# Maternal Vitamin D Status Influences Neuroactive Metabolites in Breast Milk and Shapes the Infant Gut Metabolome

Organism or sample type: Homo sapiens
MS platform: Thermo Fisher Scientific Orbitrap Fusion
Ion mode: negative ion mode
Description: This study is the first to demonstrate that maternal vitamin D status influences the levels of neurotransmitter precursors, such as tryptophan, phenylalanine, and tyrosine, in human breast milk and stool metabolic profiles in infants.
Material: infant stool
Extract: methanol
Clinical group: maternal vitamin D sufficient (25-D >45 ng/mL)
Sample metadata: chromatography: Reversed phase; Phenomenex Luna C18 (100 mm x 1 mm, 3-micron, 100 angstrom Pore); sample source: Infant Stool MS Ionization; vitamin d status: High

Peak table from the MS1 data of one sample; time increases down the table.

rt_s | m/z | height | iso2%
2120 | 115.9206 | 3.7e4 | -
2120 | 318.9895 | 3.0e4 | -
2120 | 145.0505 | 2.9e4 | -
2121 | 158.0823 | 1.2e5 | -
2121 | 144.0666 | 7.0e4 | -
2121 | 146.9233 | 4.8e4 | -
2121 | 527.2686 | 2.0e4 | -
2123 | 117.9286 | 4.1e4 | -
2124 | 231.9317 | 7.7e4 | -
2124 | 362.9556 | 7.3e4 | -
2124 | 194.9243 | 2.9e4 | -
2124 | 117.0192 | 9.6e4 | -
2124 | 148.9188 | 2.2e4 | -
2125 | 112.9855 | 7.4e4 | -
2125 | 144.0666 | 7.4e4 | -
2125 | 203.9367 | 4.5e4 | -
2125 | 362.9500 | 2.1e4 | -
2125 | 487.2372 | 5.4e4 | -
2125 | 418.9732 | 2.5e4 | -
2125 | 385.1687 | 2.2e4 | -
2126 | 129.0557 | 1.8e4 | -
2127 | 117.0192 | 1.1e5 | -
2127 | 362.9846 | 7.5e4 | -
2127 | 362.9924 | 2.1e4 | -
2127 | 144.9918 | 2.0e4 | -
2128 | 362.9566 | 8.2e4 | -
2128 | 318.9683 | 4.2e4 | -
2128 | 116.0352 | 2.6e4 | -
2129 | 112.9855 | 8.3e4 | -
2129 | 144.0666 | 8.0e4 | -
2129 | 177.0404 | 5.2e4 | -
2129 | 117.0192 | 1.2e5 | -
2129 | 362.9825 | 6.8e4 | -
2129 | 131.0349 | 2.3e4 | -
2129 | 118.9924 | 1.8e4 | -
2130 | 117.9286 | 4.3e4 | -
2131 | 344.1565 | 2.0e4 | -
2131 | 174.9561 | 1.2e5 | -
2132 | 311.1686 | 2.4e4 | -
2132 | 117.9286 | 3.5e4 | -
